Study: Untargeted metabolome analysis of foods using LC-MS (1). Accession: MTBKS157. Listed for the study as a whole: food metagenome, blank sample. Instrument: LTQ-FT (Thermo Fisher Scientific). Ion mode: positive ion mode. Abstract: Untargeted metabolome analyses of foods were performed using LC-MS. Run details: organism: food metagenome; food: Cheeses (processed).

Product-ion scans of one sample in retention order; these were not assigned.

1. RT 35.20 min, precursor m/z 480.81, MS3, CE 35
mz,intensity
197.0897,2
335.2991,2
348.5167,2
364.7630,1
382.9317,5
394.0401,2
399.4421,6
401.4112,4
407.2824,2
408.3903,14
409.5231,2
413.3262,5
422.3234,16
423.2482,2
424.3424,2
431.3327,100
432.1966,1
457.7643,1
462.5059,3
466.8833,21
470.4128,1
471.9578,25
473.3087,3

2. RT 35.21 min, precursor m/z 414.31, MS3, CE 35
mz,intensity
131.9765,1
197.0980,1
214.1974,13
214.9708,1
241.1170,4
243.1282,28
259.1967,6
271.1920,2
326.5308,8
327.3968,7
331.2907,3
334.8521,2
336.0683,6
340.6968,13
343.3212,9
348.5019,1
349.7792,5
354.1954,10
357.7256,2
372.2461,18
391.3057,28
392.2293,6
393.3578,1
396.2225,7
400.3285,20
402.2884,3
404.3482,1
405.2700,100
406.1663,4
407.6773,1
408.2801,3

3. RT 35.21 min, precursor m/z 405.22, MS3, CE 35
mz,intensity
212.7952,36
214.1513,26
258.1687,24
272.5301,35
285.9912,17
315.2797,7
326.7341,52
328.0462,27
328.9241,15
331.4637,84
337.2202,26
340.7414,78
348.7252,68
353.8569,100
354.4777,27
374.1227,16
382.9328,32
391.2227,46
403.6677,20

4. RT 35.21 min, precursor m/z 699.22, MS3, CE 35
mz,intensity
245.1263,9
253.3570,1
263.2263,2
322.1439,1
340.2637,2
358.1134,23
358.7692,2
373.1354,2
419.8725,1
423.2908,2
437.2607,2
439.1716,4
451.0273,3
457.2503,11
469.2551,3
487.2328,5
506.3243,2
550.4504,2
552.2303,1
558.0536,4
566.6599,1
568.3522,8
586.2000,100
619.1043,1
635.3210,2
637.3127,2
653.2418,23
663.1488,11
671.1507,4
681.2444,51

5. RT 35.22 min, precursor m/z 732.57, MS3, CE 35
mz,intensity
214.1217,5
232.1783,3
252.9218,2
259.0849,3
298.2900,8
308.1343,6
315.3279,2
315.9318,3
325.6547,3
326.3394,16
343.2020,14
364.2593,3
376.1540,2
382.1774,3
393.9889,5
411.1691,5
413.3121,2
422.3012,3
439.4453,7
456.4052,18
505.5676,2
523.5914,4
550.2446,3
557.3647,12
560.2208,6
568.2805,23
584.8539,2
585.4680,100
603.5264,59
657.6354,2
658.6518,3
672.7883,2
680.6884,3
697.3408,33
714.4389,19
715.4460,5

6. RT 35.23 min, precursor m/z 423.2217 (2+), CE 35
mz,intensity
132.0888,3
243.0619,16
261.1733,6
340.6949,2
348.7926,2
357.6537,11
372.0730,2
390.1350,4
400.2761,12
405.2523,16
406.0105,1
414.2926,69
415.7032,2
456.3864,11
567.6025,6
583.3571,1
585.4087,53
586.5107,3
632.3145,2
680.6854,2
696.5004,3
714.4363,100
715.4606,9

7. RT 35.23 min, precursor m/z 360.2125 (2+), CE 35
mz,intensity
132.0168,13
182.0772,1
201.0248,2
211.0472,6
229.0156,27
230.1364,2
279.1283,18
324.1051,9
337.8828,2
342.0726,100
351.9041,2
392.1507,2
442.3678,32
491.2216,3
539.4737,6
550.5147,2

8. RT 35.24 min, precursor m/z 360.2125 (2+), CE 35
mz,intensity
132.0519,10
165.0632,1
182.1356,6
201.1940,2
211.0582,4
229.1209,22
230.2373,6
270.2030,2
279.1193,56
280.1462,1
324.0877,6
329.2343,1
337.7460,4
342.0828,100
343.3192,2
351.7400,9
369.2503,2
392.1633,3
407.4439,1
424.3841,2
442.3040,92
443.4414,5
491.2564,6
539.4432,19
540.4334,1
560.4530,3
589.3782,3

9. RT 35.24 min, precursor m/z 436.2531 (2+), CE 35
mz,intensity
175.0939,9
211.0710,4
228.0816,16
288.2306,19
357.2120,7
371.2858,2
379.8487,4
401.4488,10
405.1445,5
410.3408,5
419.1090,35
420.0558,2
427.6630,71
428.3898,8
454.1867,5
515.4750,20
516.5477,4
539.0682,3
550.0916,7
566.6843,2
567.3383,8
568.2651,4
584.3068,6
644.5052,100
645.5258,18
662.4444,2
663.4151,6
664.3007,3
680.4353,15
681.4769,2
697.4293,7
724.3718,2
741.5533,5
758.5554,21
759.5552,6
769.6594,5

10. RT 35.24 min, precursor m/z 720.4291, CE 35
mz,intensity
230.2338,1
238.2415,1
279.1301,4
311.3868,3
329.2834,2
340.7077,1
341.4031,4
343.3329,5
360.2405,2
369.3498,8
378.2718,3
392.2351,4
398.3524,2
407.2890,4
414.2985,4
424.4096,4
442.3321,100
539.4152,3
702.4720,3

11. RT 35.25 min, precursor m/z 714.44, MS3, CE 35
mz,intensity
206.2409,1
213.9640,1
315.1974,1
326.2985,3
336.5408,1
394.3326,1
419.2658,1
428.4149,3
437.1633,5
455.4675,1
456.3453,10
472.4007,2
505.4150,1
510.4446,1
539.6952,1
540.9083,2
550.3664,3
557.4133,7
566.4217,2
567.2898,2
585.4820,100
589.4308,2
612.5596,1
668.7255,2
669.4315,8
670.4794,1
679.3013,6
680.4453,3
686.4092,48
687.2836,2
696.4333,13
697.4495,11

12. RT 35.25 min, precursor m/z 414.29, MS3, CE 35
mz,intensity
170.9693,1
197.0326,4
214.0824,3
215.3257,2
224.8444,4
243.0489,4
259.1547,4
270.4890,4
271.2822,2
284.1494,3
285.4008,3
293.3737,6
326.8528,10
340.9127,2
343.5536,1
348.7754,2
349.6752,9
354.1710,3
357.9027,2
372.2046,11
382.3105,7
385.9796,1
387.3702,4
391.2915,17
396.3444,9
400.2811,38
405.3143,100
406.1725,3

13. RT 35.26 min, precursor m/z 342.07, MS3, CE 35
mz,intensity
132.0490,100
211.0231,10
228.9588,4
296.0976,6
324.0793,61

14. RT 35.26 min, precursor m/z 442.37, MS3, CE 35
mz,intensity
167.0667,2
196.9792,3
212.2329,3
213.2997,2
230.2099,4
238.2177,2
250.0998,5
270.3848,9
281.1971,2
296.8271,5
307.3981,3
308.3866,9
311.2302,7
325.4951,10
329.1603,12
341.3754,40
343.2334,100
351.4706,9
357.4841,8
369.2057,62
378.3495,27
379.3000,6
380.4747,10
396.3547,3
398.5932,15
399.3371,7
406.4048,17
407.2890,16
414.4875,14
424.3703,82
425.1160,9

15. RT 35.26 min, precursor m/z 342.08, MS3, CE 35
mz,intensity
132.0534,100
183.1120,2
211.1241,11
295.9634,6
324.1406,67

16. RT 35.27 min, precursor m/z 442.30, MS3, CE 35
mz,intensity
183.2851,1
184.2783,1
186.0477,2
195.2926,1
213.1013,2
223.1687,4
230.1600,9
238.1670,5
240.0926,1
256.0612,2
270.4069,4
293.4366,2
299.3750,1
307.4185,2
308.4861,2
311.2368,21
325.5444,2
329.2240,4
341.3330,18
343.3271,100
351.1215,8
352.2968,2
359.2924,3
362.0470,2
369.3578,46
371.3238,2
378.4944,22
380.3928,13
396.2249,4
397.0505,2
398.2624,18
406.3053,8
407.3361,16
414.3244,19
424.2847,68
425.1955,1

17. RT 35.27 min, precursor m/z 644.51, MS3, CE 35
mz,intensity
243.9351,2
311.1809,4
337.0089,1
338.9832,10
340.0933,1
349.4897,1
357.0817,5
407.3126,1
442.0624,2
452.2775,2
470.2688,2
497.7255,1
498.5638,4
515.4256,52
516.5226,2
586.6263,1
603.1996,2
608.4400,3
609.6776,3
610.4624,2
626.4899,100
627.4269,51
628.1925,2

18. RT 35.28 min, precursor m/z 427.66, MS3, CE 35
mz,intensity
175.2287,15
200.0495,3
211.1257,7
228.0856,11
229.1562,3
253.1079,2
276.7076,3
288.2875,13
298.1001,1
306.7195,2
322.2973,1
327.8806,3
334.4114,4
339.2483,19
340.1739,23
348.6975,7
357.2845,6
362.1629,15
362.7897,4
370.8280,13
384.2301,8
399.8785,3
401.3788,18
405.0577,27
409.0621,7
410.2744,65
411.0002,5
418.9977,100
419.9929,6

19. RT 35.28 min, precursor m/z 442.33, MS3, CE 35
mz,intensity
167.0753,2
176.6031,3
195.0010,2
212.3456,3
230.4767,5
238.2456,4
256.2515,1
270.3137,2
281.2118,3
282.3116,5
295.3971,3
299.2323,2
307.2242,2
308.3314,2
311.2878,31
314.3392,6
325.3871,8
329.3536,14
340.4245,2
341.4221,23
343.3450,100
351.1674,15
357.3687,2
359.0822,7
369.1859,45
369.8104,3
378.3835,33
380.4912,21
396.5388,3
398.3737,14
399.6275,4
406.9336,13
407.7875,2
414.4474,26
424.3030,100
425.3881,9

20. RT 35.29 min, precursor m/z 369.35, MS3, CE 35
mz,intensity
97.9294,8
211.2344,2
213.1602,3
223.0748,56
229.1747,4
238.1337,58
252.0041,3
256.2280,6
270.3140,24
341.2996,100
342.6453,9
351.2943,71

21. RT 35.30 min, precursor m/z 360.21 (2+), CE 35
mz,intensity
131.9714,13
201.1238,2
211.0640,5
228.9945,24
279.2119,1
324.1609,6
342.1028,100
442.3703,2

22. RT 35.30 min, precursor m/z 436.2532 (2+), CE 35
mz,intensity
175.0789,11
211.1726,6
228.1063,20
288.2510,19
289.2652,3
340.1880,3
357.1813,10
380.0080,8
401.4078,10
410.2635,7
419.0547,29
419.9384,3
427.6532,90
428.4615,11
454.1021,7
515.4459,27
516.4195,6
539.0601,3
550.2567,5
567.2675,14
568.2411,4
584.2385,7
626.5316,4
635.2910,3
644.4830,100
645.4642,30
663.3339,9
664.2864,3
680.3810,17
681.3512,4
697.3920,5
741.5314,4
758.5195,25
759.6159,5
768.9340,3
769.6923,6

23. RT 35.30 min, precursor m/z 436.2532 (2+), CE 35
mz,intensity
175.0942,12
211.1357,6
228.0491,16
288.2831,21
289.1577,4
357.2806,11
380.0393,9
401.4139,10
410.4758,4
419.0742,33
419.8339,6
427.7592,92
428.4193,22
454.1268,6
471.2405,3
515.4336,28
516.4743,7
539.2515,4
550.2382,5
567.3071,13
568.3237,6
584.4038,7
626.4955,3
644.5411,100
645.5007,33
646.5856,4
663.2864,7
664.1469,3
680.4173,13
681.3075,4
697.4196,10
741.5743,4
751.5137,3
758.5020,18
759.5800,7
769.4564,8

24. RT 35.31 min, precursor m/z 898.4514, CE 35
mz,intensity
411.3063,4
437.3563,4
455.4129,1
472.3329,4
506.2926,2
524.3204,11
551.3403,2
552.3760,7
569.3651,61
633.2736,2
635.2304,2
638.2072,5
639.2234,3
653.3626,9
656.4335,73
661.4758,3
738.3047,2
748.5015,19
766.4391,100
862.3864,1
863.5193,2
880.4442,12
881.4216,9

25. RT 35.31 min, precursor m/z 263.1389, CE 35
mz,intensity
115.9291,100
119.9694,25
246.1412,6

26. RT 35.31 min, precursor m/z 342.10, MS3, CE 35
mz,intensity
131.9328,100
183.1511,3
211.0240,9
296.0961,5
323.5644,3
324.1792,58

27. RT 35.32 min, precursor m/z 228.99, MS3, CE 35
mz,intensity
176.1909,1
201.1115,19
211.0672,100

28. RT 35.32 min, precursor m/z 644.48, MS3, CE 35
mz,intensity
225.9943,2
244.0019,3
288.4397,1
305.1400,3
306.4171,2
311.2747,2
339.1493,9
340.2898,2
357.1482,5
358.4355,1
366.7290,4
383.2136,2
383.9789,2
407.3207,2
425.5931,1
451.8475,4
470.2894,2
479.1833,3
498.2260,4
499.5211,2
515.4618,66
566.6686,2
592.3889,1
593.3012,3
609.4686,4
610.5413,4
624.3765,1
626.4361,100
627.3505,39
628.2834,2
628.9152,1

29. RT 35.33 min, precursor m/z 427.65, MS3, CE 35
mz,intensity
169.0317,1
175.0559,20
175.8597,3
211.1366,8
228.2254,5
270.2292,3
288.3407,41
289.2827,4
298.2630,8
322.1033,3
322.7328,9
329.2624,3
339.2612,19
340.2255,7
356.4014,4
357.5699,5
358.1762,5
363.2039,2
366.2106,8
370.5915,16
371.3296,14
395.7243,8
398.0310,6
401.4493,33
402.4195,6
404.8647,8
408.9149,6
410.3161,18
410.9238,14
418.7396,100
419.4023,61
420.5862,8

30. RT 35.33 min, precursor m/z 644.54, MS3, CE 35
mz,intensity
244.1935,2
271.0906,3
311.2076,3
323.1966,1
339.0224,5
357.0762,5
358.2101,2
401.3663,2
406.5925,1
407.3342,3
424.0132,3
425.1906,1
470.1579,3
480.0264,2
498.3946,3
499.3477,1
515.4510,51
516.5464,6
592.5303,1
599.5660,2
608.7538,2
609.6078,1
610.6569,3
626.4617,100
627.4980,37
628.4990,5

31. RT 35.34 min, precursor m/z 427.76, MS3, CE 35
mz,intensity
156.9380,1
175.0547,29
211.1613,5
220.6550,2
228.0587,5
288.3315,21
289.4073,4
298.1796,2
322.4701,2
339.2871,37
340.3162,24
341.2462,7
348.6312,4
353.8286,8
361.9728,10
362.9341,9
370.4554,10
371.4179,9
376.3405,3
385.3777,6
388.4072,7
391.1529,3
396.3346,4
397.2622,8
397.8782,5
401.3681,42
402.1326,2
405.1853,7
407.2535,4
409.0481,3
410.2116,30
412.9269,2
413.8003,15
418.7301,70
419.3912,100
420.4476,9

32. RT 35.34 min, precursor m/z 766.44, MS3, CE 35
mz,intensity
322.3021,1
324.2068,5
409.1702,3
437.2996,9
505.2717,1
506.5376,1
522.3524,6
524.3885,8
540.4073,1
550.3614,25
554.5935,1
564.4445,2
568.3509,15
582.3352,7
605.2184,1
607.0723,1
617.4521,1
619.5278,5
633.3678,15
635.2561,11
637.2746,4
643.5519,2
653.2983,10
661.4523,12
669.5247,5
679.3886,9
703.3232,1
705.6309,2
720.4601,4
721.7344,6
730.4211,7
736.6696,1
738.3868,8
748.3974,100

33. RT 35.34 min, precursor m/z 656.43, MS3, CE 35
mz,intensity
340.3173,9
393.0573,2
411.2719,11
455.2259,3
472.3418,18
494.4773,2
496.3929,10
506.4553,15
524.4068,100
569.5424,6
620.4188,3
621.2805,2
638.3224,12
639.3782,23

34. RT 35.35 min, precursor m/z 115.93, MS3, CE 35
mz,intensity
69.8816,100

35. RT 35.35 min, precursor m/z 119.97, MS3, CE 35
mz,intensity
92.9467,100

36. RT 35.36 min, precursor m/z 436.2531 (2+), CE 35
mz,intensity
175.0591,10
211.0714,7
228.0807,22
288.3005,19
357.2057,8
358.1526,3
379.8265,5
401.4483,13
405.0768,4
410.2101,6
419.1208,32
419.8337,3
427.6862,84
428.4091,8
454.1565,6
471.2530,3
515.4709,29
516.3894,5
522.4096,3
539.2268,3
550.2966,7
567.2930,14
568.3747,3
584.3222,8
626.5731,4
644.4614,100
645.4584,22
662.5511,2
663.2858,8
680.3199,17
681.5010,4
697.2813,7
741.5250,4
758.5159,20
759.5437,4
769.6224,8

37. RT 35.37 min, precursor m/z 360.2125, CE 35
mz,intensity
132.0347,12
201.0830,2
210.9805,4
229.0569,26
324.1613,5
342.0716,100

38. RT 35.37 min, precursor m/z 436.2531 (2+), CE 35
mz,intensity
175.1104,9
211.1683,6
228.1438,20
229.1837,3
288.2932,19
289.2827,3
357.3010,11
379.9187,9
401.3837,8
405.1237,4
410.3087,3
419.1067,29
420.0015,6
427.7305,94
428.4471,23
454.2244,4
515.4235,22
516.4222,6
539.3380,4
550.3297,6
566.7629,4
567.3765,9
584.3073,8
644.5050,100
645.4845,34
646.5016,3
663.1422,9
680.3043,17
681.3087,4
697.4036,8
698.4338,3
741.4983,4
758.5369,18
759.6264,6
769.5284,7
770.4998,3

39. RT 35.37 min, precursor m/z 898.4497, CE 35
mz,intensity
324.2334,2
411.2526,4
437.2908,2
472.2495,3
496.4018,1
506.3487,2
524.3522,11
550.1729,2
552.3486,8
569.3746,67
633.3846,1
635.4234,3
638.3589,4
639.4518,2
653.4404,9
656.3708,69
661.3186,2
738.4053,2
748.4802,23
766.5012,100
862.6036,2
863.5959,1
880.4974,13
881.5440,7

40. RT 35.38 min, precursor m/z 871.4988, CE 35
mz,intensity
341.2044,7
358.2662,4
401.4095,5
409.2446,4
425.1434,5
436.2398,5
453.2521,5
454.2585,10
471.3088,7
498.3512,12
504.3336,4
515.4394,72
521.2599,4
522.2675,12
532.1747,4
539.3552,11
549.2406,6
550.3320,8
556.5225,4
566.4678,6
567.4323,13
584.4397,17
627.4295,4
635.4203,7
644.4033,7
652.3464,7
663.3235,9
680.4814,10
697.5691,9
741.5806,11
826.6734,5
829.4002,5
836.4538,11
837.5499,11
853.5922,32
854.5652,100
